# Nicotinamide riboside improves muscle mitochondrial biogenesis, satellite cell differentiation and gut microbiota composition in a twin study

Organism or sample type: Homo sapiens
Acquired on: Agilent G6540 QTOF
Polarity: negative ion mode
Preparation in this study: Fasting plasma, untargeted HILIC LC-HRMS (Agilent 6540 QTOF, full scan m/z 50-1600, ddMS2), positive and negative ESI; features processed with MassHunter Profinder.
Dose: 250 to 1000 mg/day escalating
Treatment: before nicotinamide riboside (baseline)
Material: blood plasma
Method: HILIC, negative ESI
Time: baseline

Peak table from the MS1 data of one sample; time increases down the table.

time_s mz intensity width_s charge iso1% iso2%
511 306.997 8.1e2 29 - - -
512 346.993 8.7e2 10 - - -
512 332.997 7.6e2 15 - - -
512 500.996 7.5e2 6 - - -
512 340.999 8.3e2 11 - - -
513 294.986 8.8e2 6 - - -
513 434.995 8.7e2 6 - - -
515 417.000 9.7e2 5 - - -
516 637.002 8.5e2 15 - - -
516 432.998 8.1e2 12 - - -
516 568.998 7.5e2 13 - - -
516 632.999 7.8e2 35 - - -
517 336.993 8.5e2 8 - - -
518 318.984 1.0e3 14 - - -
518 308.999 8.9e2 18 - - -
518 540.997 8.0e2 19 - - -
518 226.994 1.0e3 18 - - -
518 456.995 8.4e2 28 - - -
519 396.993 8.2e2 31 - - -
520 382.997 7.8e2 40 - - -
520 467.001 8.3e2 15 - - -
521 579.001 9.6e2 12 - - -
521 324.995 7.4e2 7 - - -
521 384.992 7.8e2 6 - - -
522 534.993 7.6e2 10 - - -
523 374.994 1.0e3 15 - - -
524 244.985 8.0e2 5 - - -
524 420.995 8.6e2 18 - - -
525 364.991 8.7e2 12 - - -
525 378.996 8.5e2 15 - - -
525 515.000 8.4e2 32 - - -
526 516.996 9.7e2 32 - - -
526 262.994 9.1e2 9 - - -
526 436.988 9.1e2 5 - - -
526 681.001 8.6e2 19 - - -
526 522.996 8.1e2 15 - - -
527 356.999 9.9e2 9 - - -
527 614.996 8.7e2 9 - - -
527 418.994 9.3e2 12 - - -
527 486.999 7.9e2 26 - - -
527 552.995 7.9e2 23 - - -
528 501.000 8.0e2 4 - - -
529 565.005 8.3e2 4 - - -
529 468.995 1.0e3 9 - - -
530 402.994 8.3e2 7 - - -
530 424.995 7.6e2 12 - - -
531 450.998 7.4e2 7 - - -
532 464.999 8.0e2 9 - - -
532 384.993 7.9e2 32 - - -
532 504.999 7.7e2 4 - - -
533 218.989 9.0e2 5 - - -
533 250.995 7.7e2 22 - - -
533 256.988 7.6e2 17 - - -
534 406.998 8.4e2 7 - - -
534 458.992 7.6e2 4 - - -
535 488.989 9.1e2 11 - - -
535 356.994 9.0e2 15 - - -
535 564.997 7.5e2 33 - - -
535 376.989 1.1e3 43 - - -
535 346.995 7.9e2 28 - - -
535 525.002 7.5e2 11 - - -
536 314.989 1.2e3 7 - - -
538 374.988 8.7e2 7 - - -
538 616.996 8.4e2 10 - - -
538 416.998 8.1e2 19 - - -
538 468.990 8.8e2 13 - - -
539 350.991 8.3e2 16 - - -
540 484.991 8.4e2 7 - - -
541 446.992 8.4e2 7 - - -
542 226.994 9.1e2 15 - - -
542 470.997 9.0e2 13 - - -
542 677.004 7.9e2 29 - - -
542 338.992 7.8e2 12 - - -
542 418.993 7.7e2 36 - - -
542 550.995 7.7e2 12 - - -
543 312.991 7.5e2 21 - - -
543 400.991 7.6e2 3 - - -
543 332.997 7.5e2 9 - - -
544 294.985 8.6e2 12 - - -
545 517.001 8.3e2 6 - - -
545 336.992 8.8e2 24 - - -
546 356.996 7.7e2 4 - - -
547 579.002 9.2e2 13 - - -
547 604.998 8.4e2 59 - - -
547 394.993 7.5e2 4 - - -
548 498.997 8.2e2 15 - - -
548 450.994 7.5e2 20 - - -
548 582.994 7.6e2 10 - - -
549 767.019 7.9e2 9 - - -
549 370.993 7.5e2 13 - - -
550 404.995 7.7e2 6 - - -
551 444.993 8.1e2 17 - - -
551 400.992 8.1e2 6 - - -
551 632.995 7.4e2 15 - - -
551 356.991 7.7e2 6 - - -
551 566.998 7.5e2 22 - - -
552 244.990 9.1e2 4 - - -
552 324.993 8.7e2 26 - - -
552 336.994 7.4e2 12 - - -
552 386.991 7.4e2 21 - - -
553 695.000 7.5e2 35 - - -
553 432.996 9.0e2 37 - - -
553 244.986 8.8e2 23 - - -
553 388.995 8.1e2 3 - - -
554 376.988 8.2e2 9 - - -
554 300.992 8.1e2 26 - - -
554 262.993 7.5e2 14 - - -
554 374.990 9.5e2 16 - - -
554 358.996 8.8e2 21 - - -
554 394.991 8.3e2 15 - - -
556 532.997 9.4e2 39 - - -
556 226.992 8.5e2 14 - - -
557 666.998 8.2e2 17 - - -
557 619.005 8.0e2 7 - - -
557 434.993 7.8e2 3 - - -
557 454.995 8.1e2 12 - - -
557 548.999 7.6e2 29 - - -
558 388.999 9.3e2 10 - - -
558 423.003 8.5e2 10 - - -
558 256.989 8.0e2 5 - - -
558 259.002 7.8e2 17 - - -
558 572.997 7.4e2 21 - - -
559 228.991 9.1e2 5 - - -
559 522.999 7.8e2 24 - - -
560 440.993 8.0e2 8 - - -
560 420.997 7.6e2 16 - - -
560 604.996 7.5e2 21 - - -
561 490.997 7.4e2 15 - - -
561 530.996 7.4e2 18 - - -
562 452.996 9.8e2 26 - - -
562 306.997 8.1e2 15 - - -
562 438.992 7.5e2 9 - - -
562 505.005 7.4e2 6 - - -
564 406.997 8.1e2 18 - - -
565 391.000 8.6e2 8 - - -
565 318.984 9.4e2 12 - - -
565 468.993 7.9e2 31 - - -
565 536.999 7.9e2 44 - - -
565 434.998 7.5e2 12 - - -
565 502.994 7.5e2 9 - - -
566 296.997 8.4e2 6 - - -
566 334.991 7.8e2 9 - - -
566 259.002 7.6e2 6 - - -
567 598.998 8.7e2 10 - - -
567 464.995 7.5e2 22 - - -
568 342.989 7.4e2 4 - - -
568 428.998 8.8e2 34 - - -
568 535.002 7.8e2 10 - - -
568 368.992 7.7e2 4 - - -
569 400.994 1.0e3 19 - - -
569 652.999 9.5e2 13 - - -
569 466.998 8.5e2 26 - - -
570 374.994 9.1e2 6 - - -
570 553.002 7.9e2 9 - - -
571 341.003 8.5e2 2 - - -
571 268.987 1.1e3 40 - - -
571 579.008 7.5e2 6 - - -
572 540.992 8.5e2 7 - - -
573 400.988 8.0e2 4 - - -
573 549.000 7.8e2 2 - - -
575 338.997 7.8e2 23 - - -
575 408.994 9.5e2 53 - - -
575 456.994 8.2e2 32 - - -
576 549.002 9.0e2 10 - - -
576 598.991 8.8e2 5 - - -
576 522.999 7.8e2 10 - - -
578 418.996 9.8e2 10 - - -
578 486.992 7.4e2 7 - - -
578 518.997 7.4e2 20 - - -
578 569.002 8.3e2 13 - - -
578 546.997 7.7e2 12 - - -
578 280.987 7.5e2 6 - - -
579 294.985 9.5e2 10 - - -
579 505.001 9.1e2 9 - - -
579 336.993 8.5e2 16 - - -
579 665.007 7.7e2 10 - - -
579 398.999 7.4e2 8 - - -
581 556.995 9.7e2 10 - - -
582 302.989 7.8e2 13 - - -
582 284.995 8.2e2 7 - - -
582 524.993 7.5e2 6 - - -
583 388.990 9.0e2 5 - - -
583 485.000 8.3e2 10 - - -
583 344.987 8.1e2 29 - - -
584 739.005 7.9e2 9 - - -
585 308.998 1.1e3 60 - - -
585 612.995 8.8e2 8 - - -
585 390.998 8.2e2 17 - - -
585 392.990 8.0e2 23 - - -
585 651.002 7.8e2 11 - - -
586 719.002 7.6e2 11 - - -
586 490.995 8.8e2 10 - - -
586 420.998 7.6e2 18 - - -
586 580.999 7.6e2 23 - - -
587 472.995 1.0e3 9 - - -
587 341.001 8.1e2 15 - - -
588 452.999 8.2e2 6 - - -
588 526.994 8.1e2 24 - - -
589 552.994 9.6e2 2 - - -
589 562.996 8.6e2 10 - - -
589 489.001 8.2e2 6 - - -
589 318.990 8.3e2 14 - - -
589 498.992 7.4e2 7 - - -
590 226.996 8.9e2 9 - - -
590 374.990 8.9e2 23 - - -
590 468.999 7.5e2 4 - - -
591 294.988 8.1e2 9 - - -
591 614.998 7.7e2 17 - - -
592 482.995 8.8e2 7 - - -
592 324.992 8.2e2 17 - - -
592 550.993 8.2e2 6 - - -
592 218.989 7.6e2 10 - - -
592 422.993 7.5e2 7 - - -
592 544.998 7.4e2 12 - - -
592 276.995 9.1e2 5 - - -
592 555.004 8.5e2 39 - - -
592 602.995 7.7e2 24 - - -
593 520.998 7.6e2 42 - - -
594 456.997 9.8e2 13 - - -
595 506.997 8.3e2 8 - - -
596 408.996 8.7e2 5 - - -
596 336.990 7.7e2 6 - - -
597 406.993 8.0e2 38 - - -
597 534.995 8.1e2 7 - - -
597 180.988 7.8e2 11 - - -
599 350.992 1.0e3 42 - - -
599 434.994 8.1e2 20 - - -
599 438.994 7.6e2 9 - - -
600 306.999 8.7e2 7 - - -
600 536.997 7.8e2 12 - - -
600 490.995 9.0e2 10 - - -
600 288.994 8.1e2 6 - - -
601 440.996 8.4e2 16 - - -
601 488.995 8.5e2 12 - - -
602 494.992 8.7e2 10 - - -
602 472.998 8.4e2 17 - - -
603 382.996 8.1e2 28 - - -
603 468.991 7.9e2 11 - - -
603 336.989 7.4e2 5 - - -
603 550.995 7.7e2 13 - - -
604 314.990 9.9e2 10 - - -
604 590.996 9.0e2 23 - - -
604 561.004 8.1e2 5 - - -
604 344.986 9.1e2 8 - - -
604 256.989 8.9e2 14 - - -
604 324.993 8.8e2 24 - - -
604 464.998 8.5e2 9 - - -
604 400.992 8.3e2 21 - - -
604 322.994 7.6e2 17 - - -
604 474.996 7.6e2 12 - - -
606 546.995 8.3e2 21 - - -
606 458.994 7.8e2 12 - - -
606 701.004 7.7e2 13 - - -
606 296.996 7.7e2 6 - - -
606 482.996 7.4e2 33 - - -
606 391.001 1.0e3 5 - - -
606 356.995 9.2e2 38 - - -
606 421.001 8.2e2 5 - - -
606 564.997 7.8e2 9 - - -
606 644.996 7.5e2 24 - - -
608 454.999 7.4e2 24 - - -
609 532.998 9.6e2 21 - - -
610 500.997 8.6e2 24 - - -
610 370.996 8.4e2 15 - - -
610 526.993 8.1e2 3 - - -
611 569.002 7.4e2 23 - - -
611 338.996 7.9e2 6 - - -
612 668.998 7.9e2 20 - - -
612 470.993 7.6e2 10 - - -
612 276.992 9.5e2 18 - - -
613 466.995 8.0e2 7 - - -
613 448.999 7.7e2 12 - - -
614 390.998 1.0e3 10 - - -
614 434.993 8.2e2 10 - - -
615 318.986 9.1e2 18 - - -
617 344.989 7.9e2 6 - - -
618 486.997 8.8e2 15 - - -
618 552.990 8.0e2 5 - - -
618 566.997 7.6e2 28 - - -
619 550.998 7.9e2 7 - - -
619 966.997 9.2e2 6 - - -
619 442.997 7.5e2 8 - - -
620 622.996 7.6e2 15 - - -
620 498.999 7.6e2 13 - - -
622 358.996 9.0e2 22 - - -
622 450.997 8.6e2 31 - - -
623 318.986 7.5e2 4 - - -
623 706.996 8.3e2 12 - - -
623 647.002 8.0e2 28 - - -
623 536.999 7.6e2 13 - - -
624 440.998 9.3e2 21 - - -
624 452.995 8.1e2 15 - - -
624 356.999 7.4e2 7 - - -
625 394.987 1.1e3 7 - - -
625 540.990 8.5e2 15 - - -
625 180.974 1.1e3 20 - - -
625 434.993 8.5e2 10 - - -
625 438.992 8.1e2 5 - - -
625 516.996 8.0e2 39 - - -
626 240.992 8.8e2 2 - - -
626 566.998 8.2e2 36 - - -
627 502.995 8.1e2 4 - - -
628 384.992 8.8e2 7 - - -
628 518.995 8.1e2 32 - - -
630 408.993 1.1e3 36 - - -
630 440.998 9.6e2 6 - - -
630 424.989 7.9e2 15 - - -
631 344.987 8.5e2 5 - - -
631 334.995 8.1e2 5 - - -
631 484.992 7.7e2 12 - - -
631 180.988 9.2e2 26 - - -
631 410.992 8.0e2 8 - - -
631 418.990 7.9e2 24 - - -
631 537.004 7.5e2 18 - - -
632 478.996 8.3e2 21 - - -
633 344.983 9.8e2 7 - - -
633 522.990 8.0e2 13 - - -
633 406.992 7.9e2 30 - - -
633 549.002 7.5e2 13 - - -
633 338.996 9.2e2 25 - - -
633 316.991 8.6e2 15 - - -
633 470.994 7.6e2 17 - - -
633 394.991 7.6e2 16 - - -
633 341.003 7.5e2 9 - - -
634 314.990 8.5e2 20 - - -
634 514.995 7.5e2 10 - - -
635 468.995 8.4e2 9 - - -
635 587.001 8.2e2 42 - - -
635 274.995 8.2e2 6 - - -
635 440.993 8.1e2 15 - - -
635 530.995 7.6e2 8 - - -
635 504.994 7.5e2 7 - - -
636 630.999 8.4e2 9 - - -
636 432.998 8.0e2 10 - - -
636 368.985 8.2e2 6 - - -
636 503.000 7.5e2 7 - - -
637 306.999 9.4e2 14 - - -
637 671.000 9.1e2 10 - - -
637 517.000 7.7e2 6 - - -
637 600.993 7.6e2 7 - - -
637 360.997 7.6e2 11 - - -
637 420.995 8.2e2 4 - - -
637 506.999 7.8e2 4 - - -
637 389.006 7.8e2 9 - - -
637 651.007 7.6e2 10 - - -
637 751.011 7.4e2 9 - - -
637 346.997 7.4e2 12 - - -
638 458.990 7.7e2 23 - - -
639 380.997 7.8e2 19 - - -
639 376.991 7.6e2 4 - - -
639 296.998 1.0e3 20 - - -
639 119.036 1.0e3 19 - - -
639 464.998 8.2e2 23 - - -
641 358.997 1.0e3 19 - - -
641 324.994 8.1e2 9 - - -
641 318.985 1.0e3 10 - - -
641 230.987 9.0e2 26 - - -
643 420.998 7.8e2 13 - - -
645 510.991 7.6e2 6 - - -
646 596.996 7.8e2 13 - - -
647 304.988 8.4e2 6 - - -
647 376.989 9.9e2 13 - - -
648 426.991 7.9e2 7 - - -
648 462.994 7.8e2 7 - - -
649 358.994 1.1e3 4 - - -
649 695.006 7.8e2 4 - - -
650 414.998 8.9e2 2 - - -
650 613.006 7.6e2 6 - - -
650 546.992 8.3e2 10 - - -
651 480.997 8.0e2 5 - - -
651 518.996 7.6e2 9 - - -
652 456.994 1.1e3 13 - - -
652 657.003 7.7e2 3 - - -
652 770.998 7.4e2 6 - - -
652 499.001 9.3e2 3 - - -
652 298.996 9.1e2 9 - - -
652 426.986 9.0e2 9 - - -
652 496.991 8.8e2 6 - - -
652 598.997 8.3e2 9 - - -
652 368.994 7.9e2 7 - - -
652 761.004 7.6e2 10 - - -
653 540.997 1.0e3 11 - - -
653 861.010 8.7e2 4 - - -
653 430.994 8.5e2 27 - - -
653 342.992 7.8e2 15 - - -
653 382.998 9.3e2 12 - - -
653 539.005 8.2e2 6 - - -
653 518.999 7.5e2 9 - - -
653 334.995 7.4e2 7 - - -
654 408.990 8.1e2 5 - - -
654 364.994 7.4e2 6 - - -
655 404.992 7.9e2 10 - - -
655 811.003 7.7e2 7 - - -
655 755.000 7.5e2 7 - - -
655 388.998 7.5e2 7 - - -
655 414.998 9.3e2 12 - - -
655 690.993 8.1e2 6 - - -
656 450.998 1.0e3 7 - - -
656 452.998 9.1e2 22 - - -
656 663.004 8.8e2 17 - - -
